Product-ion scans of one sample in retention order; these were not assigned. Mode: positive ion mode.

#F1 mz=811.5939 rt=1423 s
86.0601 ... 0.06
184.1431 ... 1.00
185.0730 ... 0.34
186.0750 ... 0.20

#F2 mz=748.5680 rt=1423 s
86.1190 ... 0.05
184.1250 ... 1.00
185.0730 ... 0.32
186.0830 ... 0.27
187.0930 ... 0.05

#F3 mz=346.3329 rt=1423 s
56.9680 ... 1.00
67.0390 ... 0.44
68.9910 ... 0.68
81.0820 ... 0.75
82.0880 ... 0.39
83.0380 ... 0.76
84.0210 ... 0.41
93.0080 ... 0.33
95.0440 ... 0.86
96.0760 ... 0.36
97.0710 ... 0.83
109.1480 ... 0.51
111.0990 ... 0.41
121.0900 ... 0.75
122.0370 ... 0.33
123.0690 ... 0.60
135.1320 ... 0.61
149.0260 ... 0.38

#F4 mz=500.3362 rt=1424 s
73.9970 ... 0.11
86.0891 ... 0.06
154.9910 ... 0.17
272.2801 ... 0.06
346.3670 ... 1.00
444.1830 ... 0.05
482.3780 ... 0.12

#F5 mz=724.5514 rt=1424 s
154.9301 ... 0.05
184.0930 ... 1.00
299.2560 ... 0.36
346.3311 ... 0.81
541.4470 ... 0.04
665.4780 ... 0.04
706.6940 ... 0.33

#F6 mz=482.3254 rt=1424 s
85.0821 ... 0.03
86.1180 ... 0.09
89.1000 ... 0.04
95.0461 ... 0.05
99.0400 ... 0.04
104.0940 ... 0.79
133.1010 ... 0.03
135.1450 ... 0.03
136.9380 ... 0.15
154.9940 ... 0.21
184.0470 ... 1.00
192.9570 ... 0.05
211.0201 ... 0.08
283.1770 ... 0.04
299.1040 ... 0.03
346.4070 ... 0.34
464.4011 ... 0.15

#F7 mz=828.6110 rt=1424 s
86.0471 ... 0.20
88.1010 ... 0.04
124.9240 ... 0.03
146.9601 ... 0.18
184.1230 ... 1.00
185.0081 ... 0.07
286.2531 ... 0.05
513.2191 ... 0.03
623.4850 ... 0.11
645.5510 ... 0.98
769.5081 ... 0.24

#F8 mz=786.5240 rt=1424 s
85.9731 ... 0.06
184.0980 ... 1.00
185.0370 ... 0.11
186.0260 ... 0.10
198.9361 ... 0.07

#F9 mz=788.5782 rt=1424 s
80.9981 ... 0.04
86.0400 ... 0.07
95.0531 ... 0.07
97.0560 ... 0.03
109.1210 ... 0.03
184.0450 ... 1.00
184.9330 ... 0.07
266.2300 ... 0.04
267.2791 ... 0.22
292.3320 ... 0.12
310.2610 ... 0.14
571.5510 ... 0.09
605.5460 ... 0.05
729.5410 ... 0.09

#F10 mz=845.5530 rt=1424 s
71.1020 ... 0.10
81.1141 ... 0.09
86.1090 ... 0.13
102.1110 ... 0.18
184.0720 ... 1.00
184.9210 ... 0.13
252.2900 ... 0.08
253.2161 ... 0.11
265.1250 ... 0.15
267.7910 ... 0.16
268.1280 ... 0.13
269.0861 ... 0.09
283.8450 ... 0.18
285.0690 ... 0.11
562.5930 ... 0.23
570.5500 ... 0.16
570.8920 ... 0.09
662.4110 ... 0.13

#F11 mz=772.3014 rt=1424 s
69.0141 ... 0.05
82.9920 ... 0.07
86.0600 ... 0.05
96.9790 ... 0.04
111.1060 ... 0.03
146.9230 ... 0.08
184.0450 ... 1.00
185.0860 ... 0.15
186.0930 ... 0.07
221.0720 ... 0.05
224.8410 ... 0.04
239.0350 ... 0.05
268.2980 ... 0.16
299.0320 ... 0.03
489.9910 ... 0.33
533.9901 ... 0.06
648.5950 ... 0.09
728.3080 ... 0.03

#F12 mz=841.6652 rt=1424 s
83.0291 ... 0.09
125.0480 ... 0.04
184.0921 ... 1.00
185.0990 ... 0.12
570.5491 ... 0.30

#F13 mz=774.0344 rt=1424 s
184.0390 ... 1.00
225.0031 ... 0.19
239.0500 ... 0.25
310.1050 ... 0.18
314.2931 ... 0.29
354.7630 ... 0.25
382.8360 ... 0.47
424.8151 ... 0.69
439.7700 ... 0.22
466.8701 ... 0.58
508.9370 ... 0.92
512.7601 ... 0.39
524.8901 ... 0.19
540.9280 ... 0.40
562.6960 ... 0.21
576.9340 ... 0.28
603.9680 ... 0.26
714.0540 ... 0.36

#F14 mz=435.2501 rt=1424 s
56.9690 ... 0.23
69.0731 ... 0.42
70.9401 ... 0.21
81.0600 ... 0.20
95.0990 ... 0.31
97.0691 ... 0.21
98.9010 ... 0.38
123.0771 ... 0.23
137.0010 ... 0.50
154.9520 ... 0.58
181.1290 ... 0.15
193.0900 ... 0.30
199.0341 ... 0.86
202.0940 ... 0.21
211.0611 ... 0.24
299.3021 ... 1.00
379.3480 ... 0.23
417.4350 ... 0.22

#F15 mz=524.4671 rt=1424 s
59.9780 ... 0.03
81.0760 ... 0.03
86.1050 ... 0.06
102.0971 ... 0.03
105.1390 ... 0.23
123.1100 ... 0.17
124.0790 ... 0.08
184.0831 ... 1.00
185.1060 ... 0.29
311.3470 ... 0.05
312.3010 ... 0.10
368.4560 ... 0.40
369.3250 ... 0.96
395.3720 ... 0.03
469.2340 ... 0.06
507.4250 ... 0.24

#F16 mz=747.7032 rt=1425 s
86.0260 ... 0.05
184.0831 ... 1.00
185.0441 ... 0.38
186.0840 ... 0.32
187.0710 ... 0.09
495.2791 ... 0.05
551.3540 ... 0.04

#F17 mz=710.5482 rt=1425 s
183.9630 ... 1.00
185.1311 ... 0.15
528.5150 ... 0.19
652.4800 ... 0.14

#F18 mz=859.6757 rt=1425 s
86.0270 ... 0.05
104.0280 ... 0.03
118.1240 ... 0.05
184.1010 ... 1.00
185.0860 ... 0.11
186.1610 ... 0.04
262.1620 ... 0.04
264.2910 ... 0.13
518.4921 ... 0.06
536.5051 ... 0.05

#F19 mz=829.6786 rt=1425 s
88.1021 ... 0.04
146.9630 ... 0.34
184.1080 ... 0.57
570.6090 ... 0.13
571.6180 ... 0.03
625.5991 ... 0.18
647.5510 ... 1.00
771.5411 ... 0.27

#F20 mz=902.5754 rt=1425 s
86.0330 ... 0.15
184.1070 ... 1.00
184.8440 ... 0.11
185.9510 ... 0.05
201.8151 ... 0.08
304.0140 ... 0.05
312.8960 ... 0.06
331.1180 ... 0.08
373.2740 ... 0.07
405.1581 ... 0.05
409.3611 ... 0.08
465.3490 ... 0.05
511.1971 ... 0.05
598.1691 ... 0.05
599.6661 ... 0.08
625.4940 ... 0.06
625.8030 ... 0.11
807.4291 ... 0.07

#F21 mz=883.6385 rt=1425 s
86.0180 ... 0.07
102.0101 ... 0.08
104.0930 ... 0.04
184.1060 ... 1.00
268.0360 ... 0.04
310.1850 ... 0.04
311.9440 ... 0.06
312.2530 ... 0.04
322.7800 ... 0.07
324.9861 ... 0.07
425.4911 ... 0.06
449.8400 ... 0.04
467.3311 ... 0.04
570.6140 ... 0.22
601.6430 ... 0.08
669.5140 ... 0.04
865.5220 ... 0.05
883.6410 ... 0.18

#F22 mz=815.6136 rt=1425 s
86.1201 ... 0.05
95.0470 ... 0.03
184.0930 ... 1.00
185.0591 ... 0.13
240.1301 ... 0.05
346.4041 ... 0.06
570.5491 ... 0.38
570.9370 ... 0.04

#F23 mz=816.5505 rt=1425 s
74.0270 ... 0.10
86.0740 ... 0.08
184.1461 ... 1.00
571.5441 ... 0.05
633.5181 ... 0.11

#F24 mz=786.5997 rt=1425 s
81.0360 ... 0.04
95.0501 ... 0.05
109.0700 ... 0.04
123.0460 ... 0.03
184.1040 ... 1.00
185.0331 ... 0.06
186.1270 ... 0.03
267.2310 ... 0.41
292.2840 ... 0.10
310.3840 ... 0.15
571.6100 ... 0.09
605.5480 ... 0.04
729.5860 ... 0.05

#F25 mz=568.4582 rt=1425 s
66.9140 ... 0.11
68.9950 ... 0.11
71.0490 ... 0.19
81.0680 ... 0.17
83.0041 ... 0.16
85.0230 ... 0.14
95.0930 ... 0.35
97.0970 ... 0.14
104.1000 ... 0.13
109.1400 ... 0.20
111.0680 ... 0.11
121.0420 ... 0.11
123.1050 ... 0.29
135.0830 ... 0.12
184.0710 ... 1.00
225.1950 ... 0.19
270.2370 ... 0.27
368.3770 ... 0.93

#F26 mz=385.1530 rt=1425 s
72.9860 ... 0.27
91.0890 ... 0.26
98.9770 ... 0.26
148.9950 ... 0.36
161.9510 ... 0.58
173.9701 ... 0.32
218.0220 ... 0.27
223.1311 ... 0.31
224.9660 ... 0.61
227.0410 ... 0.99
239.0381 ... 0.39
240.9900 ... 0.38
246.0150 ... 0.61
281.1370 ... 0.22
298.1050 ... 0.59
298.8130 ... 0.23
331.0500 ... 1.00
358.9510 ... 0.27

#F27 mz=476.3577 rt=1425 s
73.0291 ... 0.11
91.1040 ... 0.07
117.0850 ... 0.11
149.0390 ... 0.54
167.0551 ... 0.41
221.0480 ... 0.75
225.0720 ... 0.91
226.9660 ... 0.15
239.1330 ... 1.00
281.1440 ... 0.16
295.2180 ... 0.65
299.0840 ... 0.78
313.0580 ... 0.13
339.1640 ... 0.10
354.9280 ... 0.11
364.1810 ... 0.08
369.1270 ... 0.66
381.2990 ... 0.60

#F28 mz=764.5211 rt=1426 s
86.0841 ... 0.03
184.0260 ... 0.60
195.0320 ... 1.00
570.5891 ... 0.29
592.5720 ... 0.14
623.5950 ... 0.06

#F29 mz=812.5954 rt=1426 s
86.0581 ... 0.07
184.0701 ... 1.00
185.0231 ... 0.35
186.0161 ... 0.35
187.0420 ... 0.08

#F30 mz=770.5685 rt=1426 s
86.0790 ... 0.05
147.0161 ... 0.04
184.0511 ... 1.00
185.0480 ... 0.21
186.0570 ... 0.08
268.2921 ... 0.03
490.0691 ... 0.09
648.5521 ... 0.10

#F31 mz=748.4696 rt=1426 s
142.0550 ... 0.07
184.0040 ... 1.00
185.0470 ... 0.36
186.0440 ... 0.34
187.0960 ... 0.08
439.1780 ... 0.09
495.2621 ... 0.22
551.3561 ... 0.16
607.3860 ... 0.07

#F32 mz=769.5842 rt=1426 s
86.0910 ... 0.06
146.9431 ... 0.14
184.0591 ... 1.00
185.0291 ... 0.15
623.5830 ... 0.05
645.5540 ... 0.46

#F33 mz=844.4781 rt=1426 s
86.1180 ... 0.10
162.8521 ... 0.11
184.0910 ... 0.31
252.2020 ... 0.13
263.9041 ... 0.03
264.2931 ... 1.00
264.7850 ... 0.03
267.8580 ... 0.03
268.2180 ... 0.04
282.1530 ... 0.04
502.4400 ... 0.06
502.7950 ... 0.05
504.5110 ... 0.06
520.4600 ... 0.07
561.4561 ... 0.04
661.5750 ... 0.17
785.5610 ... 0.30

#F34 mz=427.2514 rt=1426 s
57.0541 ... 0.12
139.1171 ... 0.40
149.0771 ... 0.04
167.1160 ... 0.03
185.1360 ... 0.34
203.1230 ... 1.00

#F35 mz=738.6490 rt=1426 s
85.1080 ... 0.03
85.9461 ... 0.04
125.0141 ... 0.03
184.0211 ... 1.00
185.0661 ... 0.24
511.4241 ... 0.03
597.5760 ... 0.03
598.5740 ... 0.21
680.5760 ... 0.06

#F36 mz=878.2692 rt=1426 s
74.0800 ... 0.24
119.0161 ... 0.16
183.9660 ... 1.00
202.1770 ... 0.15
264.2510 ... 0.95
357.1451 ... 0.23
503.3240 ... 0.13
506.4951 ... 0.36
510.6130 ... 0.13
512.4200 ... 0.15
518.6060 ... 0.35
540.6980 ... 0.15
542.3310 ... 0.19
563.5780 ... 0.14
601.5721 ... 0.58
608.7670 ... 0.16
779.2291 ... 0.19
860.8000 ... 0.19

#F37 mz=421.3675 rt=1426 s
57.0300 ... 0.71
68.9491 ... 0.51
71.0061 ... 1.00
81.0751 ... 0.24
83.0420 ... 0.45
85.0770 ... 0.41
95.0991 ... 0.61
96.9840 ... 0.60
109.1220 ... 0.42
133.0980 ... 0.33
139.1250 ... 0.96
149.0130 ... 0.92
149.9480 ... 0.35
150.9720 ... 0.30
163.0630 ... 0.22
171.0881 ... 0.80
172.0750 ... 0.67
403.2111 ... 0.65

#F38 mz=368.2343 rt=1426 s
56.9761 ... 0.04
101.0331 ... 0.08
197.9700 ... 0.04
297.1770 ... 0.09
311.3030 ... 0.11
312.1711 ... 0.18
353.2751 ... 1.00

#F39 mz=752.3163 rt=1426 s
71.0330 ... 0.05
71.9020 ... 0.05
184.0500 ... 1.00
185.0970 ... 0.06
439.0220 ... 0.03
547.6171 ... 0.05
569.4650 ... 0.22
693.4550 ... 0.17
734.3320 ... 0.19

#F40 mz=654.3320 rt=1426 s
70.9761 ... 0.06
118.9200 ... 0.06
183.8650 ... 0.05
406.6580 ... 0.05
457.2540 ... 0.06
469.9160 ... 0.04
511.8750 ... 0.07
525.2190 ... 0.26
542.2510 ... 0.05
552.6470 ... 0.04
581.2991 ... 1.00
583.3990 ... 0.07
595.8171 ... 0.05
598.5311 ... 0.08
619.0920 ... 0.04
619.4620 ... 0.06
636.3890 ... 0.08
637.3860 ... 0.69

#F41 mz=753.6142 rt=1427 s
85.9881 ... 0.04
184.0600 ... 1.00
185.0231 ... 0.14
570.6160 ... 0.12

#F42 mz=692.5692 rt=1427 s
86.1190 ... 0.05
184.0960 ... 1.00
185.0880 ... 0.18
186.0580 ... 0.11

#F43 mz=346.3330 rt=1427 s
54.9660 ... 0.27
57.0100 ... 0.80
66.9740 ... 0.25
68.9240 ... 0.60
71.0161 ... 0.36
81.0310 ... 0.41
83.0880 ... 0.43
92.9761 ... 0.42
95.0781 ... 0.78
109.0200 ... 0.60
111.0031 ... 0.26
121.0081 ... 0.32
123.0841 ... 0.51
135.0251 ... 0.44
149.0610 ... 0.45
165.0970 ... 1.00
289.1580 ... 0.54
327.2591 ... 0.66

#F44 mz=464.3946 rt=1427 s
73.1040 ... 0.10
74.0781 ... 0.07
90.9980 ... 0.08
123.0021 ... 0.07
148.9470 ... 0.12
167.1220 ... 0.13
171.0190 ... 0.14
199.1300 ... 0.13
225.1720 ... 0.15
342.9930 ... 0.19
358.9011 ... 0.14
360.1040 ... 0.13
360.9900 ... 1.00
429.2020 ... 0.09
431.0850 ... 0.44
435.2720 ... 0.13
435.6940 ... 0.05
464.4000 ... 0.69

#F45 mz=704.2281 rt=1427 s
184.0320 ... 1.00
185.0421 ... 0.18
186.0961 ... 0.10
287.0471 ... 0.13
298.9900 ... 0.11
301.0660 ... 0.18
302.0920 ... 0.12
355.9630 ... 0.16
357.0681 ... 0.27
358.0660 ... 0.24
359.0680 ... 0.21
360.0991 ... 0.19
360.9930 ... 0.10
362.0670 ... 0.13
363.1111 ... 0.10
363.9470 ... 0.08
374.1931 ... 0.09
432.0470 ... 0.11

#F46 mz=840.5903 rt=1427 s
83.1110 ... 0.04
86.0941 ... 0.06
100.0940 ... 0.26
124.9610 ... 0.05
184.0551 ... 1.00
185.0530 ... 0.12
570.5320 ... 0.20

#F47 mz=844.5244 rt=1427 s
86.0910 ... 0.14
162.9921 ... 0.12
184.1150 ... 0.13
252.2990 ... 0.12
264.2531 ... 1.00
282.3300 ... 0.10
502.6930 ... 0.04
504.4661 ... 0.06
520.5970 ... 0.14
623.7261 ... 0.04
661.5230 ... 0.12
785.4880 ... 0.31
785.9490 ... 0.03

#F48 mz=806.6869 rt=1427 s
86.9710 ... 1.00
95.8740 ... 0.10
97.9710 ... 0.08
99.0350 ... 0.12
100.1170 ... 0.25
104.9280 ... 0.13
106.9290 ... 0.11
126.0060 ... 0.57
126.9790 ... 0.12
127.9080 ... 0.18
185.9910 ... 0.05
313.2930 ... 0.05
419.2830 ... 0.03
478.3500 ... 0.24
496.4160 ... 0.41
550.3840 ... 0.22
568.3920 ... 0.06
623.5500 ... 0.17

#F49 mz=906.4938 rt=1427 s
102.0820 ... 0.23
184.1050 ... 0.46
266.9631 ... 0.39
268.0040 ... 0.85
284.0050 ... 1.00
293.8110 ... 0.40
308.0150 ... 0.27
354.9640 ... 0.66
358.9670 ... 0.73
391.2211 ... 0.39
429.0810 ... 0.23
478.2440 ... 0.56
488.0880 ... 0.26
490.3600 ... 0.70
506.3900 ... 0.34
532.2780 ... 0.59
546.3220 ... 0.23
623.6640 ... 0.51

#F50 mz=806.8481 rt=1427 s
86.8890 ... 0.11
125.9621 ... 0.04
183.9610 ... 1.00
184.8870 ... 0.95

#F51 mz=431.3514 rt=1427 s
57.0740 ... 0.04
69.0441 ... 0.04
71.0741 ... 0.03
119.0691 ... 1.00
135.0851 ... 0.31
166.0600 ... 0.05
167.0231 ... 0.14
168.0130 ... 0.04
281.0901 ... 0.04
355.2620 ... 0.04
415.0530 ... 0.03

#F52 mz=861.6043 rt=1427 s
86.0500 ... 0.06
184.0550 ... 1.00
185.0641 ... 0.15
265.2701 ... 0.11
518.4611 ... 0.05
519.6021 ... 0.05
579.3151 ... 0.05
601.5760 ... 0.04

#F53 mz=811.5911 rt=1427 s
184.0381 ... 1.00
184.9951 ... 0.19
186.0980 ... 0.15
187.1511 ... 0.07
754.5580 ... 0.03

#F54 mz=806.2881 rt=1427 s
86.9410 ... 0.99
87.9490 ... 0.37
88.9370 ... 0.04
126.0960 ... 0.23
185.8200 ... 1.00
497.3920 ... 0.03
520.4350 ... 0.04
625.5790 ... 0.04

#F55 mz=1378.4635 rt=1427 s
104.0810 ... 0.59
462.8160 ... 1.00
463.8101 ... 0.86
504.7940 ... 0.72
505.7940 ... 0.89
520.7890 ... 0.37
521.8060 ... 0.37
522.8290 ... 0.47
532.6700 ... 0.56
546.8030 ... 0.80
547.8340 ... 0.80
563.9440 ... 0.44
574.8180 ... 0.81
576.0931 ... 0.43
589.7620 ... 0.45
592.7371 ... 0.44
649.0380 ... 0.44
675.9920 ... 0.39

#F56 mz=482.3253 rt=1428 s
70.9530 ... 0.25
80.9890 ... 0.28
88.9760 ... 0.25
97.1120 ... 0.30
104.1370 ... 0.66
105.0641 ... 0.26
123.1010 ... 0.55
125.0130 ... 0.20
154.9561 ... 0.36
184.0580 ... 1.00
185.0921 ... 0.48
193.0460 ... 0.21
216.0390 ... 0.16
347.2920 ... 0.40
381.2191 ... 0.19
391.7921 ... 0.25
427.2901 ... 0.53
465.2531 ... 0.55

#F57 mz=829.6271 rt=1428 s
86.0871 ... 0.15
87.0570 ... 0.04
146.9610 ... 0.31
184.0621 ... 0.30
185.0510 ... 0.03
571.5751 ... 0.10
625.4570 ... 0.03
626.5840 ... 0.16
646.5260 ... 0.10
647.5421 ... 0.20
648.5541 ... 1.00
771.5391 ... 0.04
772.6100 ... 0.35

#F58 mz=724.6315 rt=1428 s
80.9940 ... 0.03
85.9701 ... 0.05
95.1040 ... 0.05
125.1400 ... 0.04
154.9871 ... 0.08
184.0990 ... 1.00
185.1621 ... 0.04
299.2680 ... 0.37
346.2340 ... 0.90
532.8860 ... 0.04
653.5110 ... 0.03
665.4360 ... 0.04
706.4930 ... 0.25

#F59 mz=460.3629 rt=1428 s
73.0220 ... 0.29
149.0360 ... 0.51
150.9541 ... 0.36
159.0100 ... 1.00
159.9810 ... 0.51
167.0620 ... 0.44
195.0990 ... 0.32
225.0890 ... 0.38
227.0030 ... 0.69
239.0491 ... 0.34
240.1930 ... 0.30
241.1380 ... 0.28
284.7581 ... 0.32
299.0311 ... 0.32
300.0171 ... 0.30
301.2191 ... 0.45
384.1330 ... 0.31
384.4700 ... 0.67

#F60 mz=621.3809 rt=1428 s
70.9021 ... 0.22
104.0510 ... 0.22
106.9060 ... 0.20
123.1190 ... 0.24
173.0771 ... 0.21
183.9900 ... 1.00
202.0531 ... 0.41
227.9631 ... 0.20
284.1170 ... 0.25
298.1750 ... 0.18
313.3200 ... 0.19
435.2520 ... 0.29
456.9930 ... 0.17
485.2590 ... 0.27
497.2070 ... 0.16
509.2840 ... 0.49
509.9571 ... 0.21
565.4000 ... 0.76

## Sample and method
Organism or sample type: Homo sapiens
Acquired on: Orbitrap Eclipse
Study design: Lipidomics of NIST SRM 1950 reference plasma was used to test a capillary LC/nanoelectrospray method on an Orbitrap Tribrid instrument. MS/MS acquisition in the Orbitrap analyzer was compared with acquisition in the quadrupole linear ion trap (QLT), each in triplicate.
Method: MS/MS in quadrupole linear ion trap
Material: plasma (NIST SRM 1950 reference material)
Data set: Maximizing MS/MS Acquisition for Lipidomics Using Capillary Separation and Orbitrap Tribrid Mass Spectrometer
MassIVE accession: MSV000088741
